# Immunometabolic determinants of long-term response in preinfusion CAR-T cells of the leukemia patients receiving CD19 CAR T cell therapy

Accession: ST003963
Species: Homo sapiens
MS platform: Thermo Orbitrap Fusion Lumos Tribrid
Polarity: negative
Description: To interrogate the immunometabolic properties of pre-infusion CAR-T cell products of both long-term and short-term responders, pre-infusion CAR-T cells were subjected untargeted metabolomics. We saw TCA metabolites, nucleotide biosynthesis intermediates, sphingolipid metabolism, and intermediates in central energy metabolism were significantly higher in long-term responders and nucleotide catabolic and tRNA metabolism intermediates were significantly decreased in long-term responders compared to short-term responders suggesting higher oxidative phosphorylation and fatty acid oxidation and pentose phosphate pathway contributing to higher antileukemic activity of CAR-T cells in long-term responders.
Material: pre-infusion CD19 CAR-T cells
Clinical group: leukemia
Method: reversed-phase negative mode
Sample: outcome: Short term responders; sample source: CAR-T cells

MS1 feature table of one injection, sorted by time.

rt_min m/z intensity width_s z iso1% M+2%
1.23 245.0435 9.4e4 4 - - -
1.23 519.0274 8.7e4 3 - - -
1.23 579.0054 8.3e4 3 - - -
1.23 172.8681 8.1e4 28 - - -
1.23 256.8468 6.9e4 19 - - -
1.23 552.9608 6.6e4 3 - - -
1.23 236.8877 6.3e4 19 - - -
1.23 550.9632 6.2e4 3 - - -
1.23 560.9927 5.8e4 2 - - -
1.23 385.0998 5.8e4 2 - - -
1.23 259.8165 5.6e4 17 - - -
1.23 607.9164 5.6e4 4 - - -
1.23 574.9633 5.4e4 3 - - -
1.23 470.9797 5.0e4 3 - - -
1.23 609.9130 5.0e4 3 - - -
1.23 519.0021 5.0e4 2 - - -
1.23 612.9625 4.9e4 3 - - -
1.24 683.2270 3.4e5 2 1 23 -
1.24 501.9519 3.2e5 2 1 14 93
1.24 429.0591 2.9e5 3 1 14 -
1.24 719.2036 2.9e5 2 1 33 38
1.24 202.4744 2.0e5 7 - - -
1.24 507.0742 1.9e5 4 - - -
1.24 409.0973 1.9e5 3 - - -
1.24 491.9983 1.8e5 3 - - -
1.24 777.1623 1.6e5 2 - - -
1.24 257.8197 1.6e5 14 - - -
1.24 527.9751 1.6e5 3 1 32 -
1.24 517.0047 1.4e5 3 - - -
1.24 736.1386 1.3e5 2 - - -
1.24 497.9859 1.3e5 3 1 39 -
1.24 126.9053 1.3e5 32 - - -
1.24 617.0050 1.3e5 4 - - -
1.24 508.0144 1.3e5 4 1 41 -
1.24 203.8433 1.3e5 26 - - -
1.24 505.9458 1.3e5 2 - - -
1.24 513.0614 1.2e5 3 - - -
1.24 433.0044 1.2e5 3 - - -
1.24 487.9569 1.0e5 3 - - -
1.24 549.9574 1.0e5 4 - - -
1.24 165.8443 1.0e5 18 - - -
1.24 102.9570 1.0e5 19 - - -
1.24 808.2860 9.8e4 7 - - -
1.24 308.0993 9.7e4 7 - - -
1.24 839.1628 9.5e4 2 - - -
1.24 523.0904 8.5e4 4 - - -
1.24 399.0685 8.5e4 3 - - -
1.24 119.9473 8.4e4 4 - - -
1.24 152.0026 8.3e4 2 - - -
1.24 428.0023 7.8e4 3 - - -
1.24 529.9231 7.7e4 3 - - -
1.24 632.2059 7.5e4 3 - - -
1.24 529.0563 7.3e4 3 - - -
1.24 469.9694 7.3e4 2 - - -
1.24 585.9337 7.1e4 3 - - -
1.24 523.9338 7.0e4 3 - - -
1.24 489.9539 6.8e4 3 - - -
1.24 530.9816 6.4e4 3 - - -
1.24 457.0513 6.3e4 3 - - -
1.24 537.0641 6.1e4 3 - - -
1.24 525.9310 6.0e4 3 - - -
1.24 461.9634 5.9e4 4 - - -
1.24 589.9755 5.9e4 4 - - -
1.24 488.9641 5.6e4 2 - - -
1.24 477.0848 5.5e4 3 - - -
1.24 490.9629 5.4e4 2 - - -
1.24 181.9480 5.2e4 5 - - -
1.24 208.8247 4.9e4 20 - - -
1.25 202.0994 3.7e5 6 - - -
1.25 114.9344 3.5e5 16 - - -
1.25 159.8605 3.0e5 32 - - -
1.25 161.8504 2.8e5 30 - - -
1.25 202.0548 2.7e5 4 - - -
1.25 202.1057 1.7e5 3 - - -
1.25 255.8226 1.6e5 18 - - -
1.25 557.0815 1.2e5 3 - - -
1.25 211.8311 1.1e5 29 - - -
1.25 189.8710 1.1e5 20 - - -
1.25 128.8783 8.0e4 27 - - -
1.25 129.8675 7.2e4 26 - - -
1.25 576.0029 5.4e4 2 - - -
1.25 123.8781 5.2e4 18 - - -
1.26 163.8475 3.1e5 30 - - -
1.26 187.8740 1.7e5 19 - - -
1.26 111.0202 1.3e5 161 - - -
1.26 343.9954 1.0e5 4 - - -
1.27 299.8514 5.7e4 16 - - -
1.27 113.0247 5.4e4 33 - - -
1.28 195.8015 5.2e4 7 - - -
1.29 658.9873 2.9e5 4 1 29 -
1.29 199.9007 9.6e4 19 - - -
1.29 726.0347 9.4e4 4 - - -
1.29 133.9921 9.3e4 3 - - -
1.29 686.0162 8.1e4 3 - - -
1.29 332.0315 7.9e4 3 - - -
1.29 748.0162 6.0e4 3 - - -
1.29 244.8979 5.8e4 10 - - -
1.29 164.9574 3.8e5 24 - - -
1.29 694.9642 8.7e4 3 1 31 38
1.29 574.0601 6.1e4 5 - - -
1.30 197.9035 3.1e5 18 - - -
1.31 254.9268 4.9e4 17 - - -
1.32 241.8924 3.5e5 14 - - -
1.32 202.0995 2.0e5 5 - - -
1.32 202.0473 1.2e5 7 - - -
1.33 222.8115 1.8e5 4 - - -
1.33 251.8225 1.1e5 18 - - -
1.33 228.8462 1.0e5 5 - - -
1.33 309.8801 8.1e4 14 - - -
1.33 118.9329 7.7e4 73 - - -
1.33 230.8434 5.8e4 6 - - -
1.35 580.0472 1.3e5 6 1 19 -
1.36 115.0039 1.8e5 5 - - -
1.36 231.9318 1.6e5 11 - - -
1.36 221.9027 1.2e5 5 - - -
1.36 190.9735 9.3e4 4 - - -
1.36 610.9767 8.4e4 5 1 32 -
1.36 187.9421 7.7e4 8 - - -
1.36 252.9735 7.0e4 4 - - -
1.36 212.9548 6.1e4 4 - - -
1.36 222.9840 5.3e4 5 - - -
1.37 115.9211 1.6e5 23 - - -
1.37 232.9397 8.9e4 4 - - -
1.37 272.9323 6.7e4 4 - - -
1.37 604.0708 6.4e4 5 - - -
1.37 191.0200 5.6e4 6 - - -
1.41 227.8947 2.8e5 18 - - -
1.41 115.9209 1.6e5 3 - - -
1.41 219.8630 1.2e5 19 - - -
1.41 166.0182 1.1e5 4 - - -
1.41 342.8254 1.0e5 13 - - -
1.41 182.8971 5.7e4 26 - - -
1.42 180.9000 1.6e5 31 - - -
1.42 136.9100 1.0e5 30 - - -
1.42 219.8459 9.1e4 17 - - -
1.42 116.9333 7.4e4 39 - - -
1.42 146.9237 6.7e4 13 - - -
1.42 371.9015 6.2e4 13 - - -
1.43 114.9343 3.3e5 4 - - -
1.43 136.8948 8.2e4 14 - - -
1.43 184.9164 6.9e4 47 - - -
1.43 524.9397 5.3e4 10 - - -
1.43 161.8576 4.9e4 31 - - -
1.44 261.8513 2.0e5 13 - - -
1.44 352.8542 2.0e5 10 - - -
1.44 420.8418 1.2e5 10 - - -
1.44 410.8131 7.5e4 11 - - -
1.44 329.8390 6.1e4 12 - - -
1.44 229.8747 5.1e4 15 - - -
1.45 202.0581 1.7e5 9 - - -
1.45 150.0424 1.6e5 3 - - -
1.45 146.0461 1.1e5 5 - - -
1.45 307.8565 8.3e4 10 - - -
1.45 192.9295 8.1e4 12 - - -
1.45 309.8570 5.0e4 7 - - -
1.46 213.8734 6.8e4 20 - - -
1.46 221.8425 6.1e4 11 - - -
1.47 421.9464 2.2e5 3 - - -
1.47 119.9077 1.4e5 10 - - -
1.47 163.8978 1.3e5 9 - - -
1.47 275.0887 1.1e5 5 - - -
1.47 135.0508 8.8e4 196 - - -
1.47 489.9349 6.9e4 3 1 32 -
1.47 207.0506 5.3e4 385 - - -
1.48 422.9542 3.7e5 5 1 16 12
1.48 380.9878 3.1e5 4 1 10 36
1.48 391.0166 2.7e5 5 - - -
1.48 345.0109 2.6e5 5 1 10 -
1.48 442.9880 1.7e5 4 - - -
1.48 132.9236 1.5e5 7 - - -
1.48 421.0062 1.5e5 4 - - -
1.48 202.4756 1.2e5 22 - - -
1.48 402.9696 1.2e5 3 - - -
1.48 411.9175 1.2e5 5 1 37 33
1.48 412.9984 1.1e5 5 - - -
1.48 201.6866 1.1e5 10 - - -
1.48 647.0666 7.3e4 3 - - -
1.48 462.9472 5.1e4 4 - - -
1.48 447.8940 5.0e4 3 - - -
1.48 114.9342 3.1e5 2 - - -
1.48 284.9637 2.8e5 5 - - -
1.48 286.9608 2.6e5 5 - - -
1.48 136.8919 1.9e5 6 - - -
1.48 135.8949 7.2e4 6 - - -
1.49 501.0705 2.2e5 4 1 31 7
1.49 248.9871 1.9e5 5 - - -
1.49 122.8943 1.8e5 16 - - -
1.49 321.0162 1.0e5 6 - - -
1.49 315.0503 9.3e4 6 - - -
1.49 569.0580 8.6e4 4 - - -
1.49 408.9626 7.0e4 6 - - -
1.49 405.0197 6.9e4 6 - - -
1.49 242.0786 6.1e4 3 - - -
1.49 214.0182 6.0e4 5 - - -
1.49 217.0226 5.9e4 3 - - -
1.49 330.9462 5.8e4 5 - - -
1.49 559.0291 4.9e4 3 - - -
1.50 225.0546 3.3e5 4 - - -
1.50 473.2976 2.8e5 3 1 20 -
1.50 427.2920 2.8e5 3 1 22 -
1.50 259.0158 2.3e5 5 - - -
1.50 351.1767 2.2e5 4 - - -
1.50 304.1786 2.0e5 3 - - -
1.50 338.1397 1.9e5 3 - - -
1.50 215.0257 1.6e5 4 - - -
1.50 416.1560 1.5e5 4 1 20 -
1.50 400.1398 1.5e5 4 - - -
1.50 420.0989 1.4e5 4 1 23 -
1.50 341.1478 1.3e5 4 - - -
1.50 143.9098 1.3e5 4 - - -
1.50 155.0465 1.2e5 3 - - -
1.50 302.1629 1.2e5 3 - - -
1.50 250.9839 1.2e5 5 - - -
1.50 224.0469 1.0e5 4 - - -
1.50 336.1309 9.7e4 5 1 20 -
1.50 310.9873 9.0e4 5 - - -
1.50 353.1722 8.0e4 4 - - -
1.50 211.0387 8.0e4 3 - - -
1.50 346.1732 7.7e4 3 - - -
1.50 343.1442 7.6e4 3 - - -
1.50 123.9021 7.6e4 4 - - -
1.50 406.1272 7.4e4 4 - - -
1.50 419.1644 6.8e4 4 - - -
1.50 311.0557 6.8e4 4 - - -
1.50 462.1618 6.4e4 4 - - -
1.50 340.1366 6.4e4 3 - - -
1.50 275.0105 6.1e4 5 - - -
1.50 468.1274 5.4e4 4 - - -
1.50 151.9416 5.3e4 4 - - -
1.50 106.9438 5.2e4 6 - - -
1.50 249.9949 5.1e4 4 - - -
1.51 260.0235 1.7e5 5 - - -
1.51 124.1221 1.6e5 4 - - -
1.51 103.9204 1.0e5 4 - - -
1.51 288.9581 8.8e4 5 - - -
1.51 162.8937 8.0e4 168 - - -
1.51 278.0603 7.3e4 4 - - -
1.51 261.0127 7.0e4 5 - - -
1.51 124.8914 5.5e4 16 - - -
1.51 105.9360 5.3e4 4 - - -
1.51 160.8930 5.0e4 52 - - -
1.52 216.8539 1.4e5 53 1 24 -
1.52 202.0485 8.0e4 3 - - -
1.52 613.1404 7.8e4 4 - - -
1.52 337.0321 6.4e4 6 - - -
1.52 511.1014 6.1e4 5 - - -
1.52 579.0890 5.4e4 5 - - -
1.52 389.0037 5.0e4 6 - - -
1.53 144.9236 2.4e5 11 - - -
1.53 100.9337 1.8e5 7 - - -
1.53 482.1025 1.3e5 4 1 18 -
1.53 137.8993 9.3e4 27 - - -
1.53 431.9776 5.8e4 7 - - -
1.53 156.8953 5.5e4 59 - - -
1.53 190.8889 5.3e4 90 - - -
1.54 135.9022 2.8e5 22 - - -
1.54 129.9365 1.1e5 9 - - -
1.54 340.9749 7.0e4 6 - - -
1.55 219.8627 9.8e4 6 - - -
1.56 114.9340 3.1e5 4 - - -
1.56 163.8471 1.3e5 5 - - -
1.56 203.8429 6.0e4 7 - - -
1.56 213.8732 5.6e4 5 - - -
1.56 211.8308 5.3e4 9 - - -
1.57 161.8500 1.4e5 5 - - -
1.57 193.8161 8.8e4 8 - - -
1.57 251.8223 8.4e4 27 - - -
1.57 179.8414 7.1e4 9 - - -
1.58 181.8379 5.8e4 9 - - -
1.58 258.9158 5.1e4 10 - - -
1.59 248.9605 3.4e5 5 - - -
1.59 353.8406 3.4e5 3 - - -
1.59 285.8531 2.5e5 5 - - -
1.59 309.9012 1.8e5 3 1 14 -
1.59 255.8611 9.5e4 5 - - -
1.59 213.9186 8.6e4 6 - - -
1.59 271.8318 8.3e4 3 - - -
1.59 201.8038 7.5e4 7 - - -
1.59 429.8597 6.7e4 3 - - -
1.59 410.8128 6.3e4 7 - - -
1.59 309.8798 5.7e4 8 - - -
1.59 136.8947 5.6e4 27 - - -
1.59 384.9355 5.2e4 2 - - -
1.59 488.8288 5.1e4 7 - - -
1.59 241.9135 5.0e4 6 - - -
1.60 333.8775 9.0e4 3 - - -
1.60 275.9186 7.2e4 5 - - -
1.60 540.0544 7.1e4 4 - - -
1.60 257.8578 7.0e4 6 - - -
1.60 361.8726 7.0e4 4 - - -
1.61 226.9785 2.9e5 5 - - -
1.61 231.8849 1.7e5 6 - - -
1.61 180.9733 9.4e4 7 - - -
1.61 303.9137 8.9e4 7 - - -
1.61 233.8821 5.8e4 6 - - -
1.62 202.0931 4.0e5 6 - - -
1.62 202.0963 3.4e5 7 - - -
1.62 444.0333 3.3e5 3 1 13 -
1.62 112.9903 3.0e5 3 - - -
1.62 201.6839 2.5e5 4 - - -
1.62 112.9912 2.2e5 2 - - -
1.62 482.0313 2.0e5 3 1 16 -
1.62 212.9108 1.4e5 6 - - -
1.62 202.1058 1.1e5 4 - - -
1.62 470.9214 9.8e4 3 - - -
1.62 112.9936 9.5e4 5 - - -
1.62 460.0495 8.2e4 3 - - -
1.62 496.9449 8.1e4 5 1 34 -
1.62 201.0716 7.2e4 5 - - -
1.62 201.3514 6.8e4 6 - - -
1.62 467.9632 6.7e4 3 - - -
1.62 202.8100 6.7e4 6 - - -
1.62 490.9789 6.0e4 2 - - -
1.62 458.0338 5.0e4 3 - - -
1.63 512.9608 3.4e5 3 1 26 -
1.63 466.0152 3.1e5 3 1 14 -
1.63 434.9446 3.1e5 3 1 43 34
1.63 199.0388 2.4e5 3 - - -
1.63 485.9741 2.2e5 3 1 19 -
1.63 202.0578 1.9e5 10 - - -
1.63 808.3130 1.6e5 17 - - -
1.63 746.0320 1.6e5 2 1 38 -
1.63 202.1024 1.4e5 6 - - -
1.63 502.9323 1.2e5 3 1 42 26
1.63 368.0382 1.1e5 3 - - -
1.63 436.0256 9.1e4 3 - - -
1.63 356.0900 9.1e4 3 - - -
1.63 437.9515 8.7e4 3 - - -
1.63 561.9010 8.7e4 3 - - -
1.63 443.9869 8.2e4 4 - - -
1.63 112.9819 8.2e4 3 - - -
1.63 472.0028 7.0e4 4 - - -
1.63 442.9778 7.0e4 3 - - -
1.63 293.8849 6.8e4 6 - - -
1.63 436.0520 6.6e4 2 - - -
1.63 371.9013 6.4e4 7 - - -
1.63 472.9186 6.3e4 3 - - -
1.63 768.0141 6.1e4 2 - - -
1.63 516.9039 6.0e4 3 - - -
1.63 532.9216 5.7e4 3 - - -
1.63 440.9792 5.6e4 3 - - -
1.63 545.9061 5.5e4 3 - - -
1.63 439.9488 5.4e4 3 - - -
1.63 504.0132 5.3e4 3 - - -
1.63 629.8886 5.3e4 3 - - -
1.63 544.8989 5.0e4 3 - - -
1.64 580.9487 7.5e4 3 - - -
1.65 202.0993 2.0e5 5 - - -
1.65 202.4722 1.6e5 5 - - -
1.66 112.9991 2.5e5 6 - - -
1.66 709.1149 1.4e5 3 - - -
1.66 460.9685 1.2e5 3 - - -
1.66 124.9915 7.3e4 3 - - -
1.66 731.0973 5.8e4 2 - - -
1.66 452.0208 5.5e4 3 - - -
1.66 528.9555 5.1e4 2 - - -
1.67 384.0332 3.8e5 4 1 12 -
1.67 461.9763 3.1e5 3 1 18 10
1.67 131.0352 1.0e5 59 - - -
1.67 506.9737 8.7e4 3 - - -
1.67 488.9995 7.7e4 3 - - -
1.67 420.0101 7.3e4 3 - - -
1.67 482.0103 6.2e4 3 - - -
1.68 458.0701 5.8e4 3 - - -
1.69 188.9496 2.0e5 8 - - -
1.69 169.8997 5.1e4 6 - - -
1.70 159.8603 3.1e5 19 - - -
1.70 114.9342 3.0e5 9 - - -
1.70 223.9182 2.4e5 8 - - -
1.70 243.9682 2.3e5 5 - - -
1.70 201.0400 2.3e5 5 - - -
1.70 146.9832 2.1e5 7 - - -
1.70 118.9270 2.0e5 12 - - -
1.70 208.9831 1.4e5 7 - - -
1.70 178.9206 1.4e5 6 - - -
1.70 122.8944 1.3e5 42 - - -
1.70 255.8224 1.2e5 12 - - -
1.70 239.9130 1.1e5 8 - - -
1.70 144.9596 9.4e4 8 - - -
1.70 228.9423 9.1e4 6 - - -
1.70 225.9154 8.0e4 8 - - -
1.70 189.9575 7.5e4 8 - - -
1.70 132.8680 7.1e4 49 - - -
1.70 148.9803 6.9e4 7 - - -
1.70 202.0440 6.8e4 8 - - -
1.70 229.9528 5.6e4 7 - - -
1.70 418.8624 5.5e4 9 - - -
1.70 367.9428 5.0e4 6 - - -
1.70 218.9821 5.0e4 7 - - -
1.70 173.9629 4.9e4 5 - - -
1.70 259.8719 1.2e5 7 - - -
1.70 217.8833 7.7e4 7 - - -
1.70 190.9498 6.5e4 7 - - -
1.70 161.8574 5.3e4 15 - - -
1.70 211.8939 5.2e4 6 - - -
1.70 134.8656 5.1e4 47 - - -
1.71 257.8194 1.2e5 10 - - -
1.72 126.9052 1.1e5 157 - - -
1.72 350.8749 6.5e4 9 - - -
1.75 112.9994 2.4e5 8 - - -
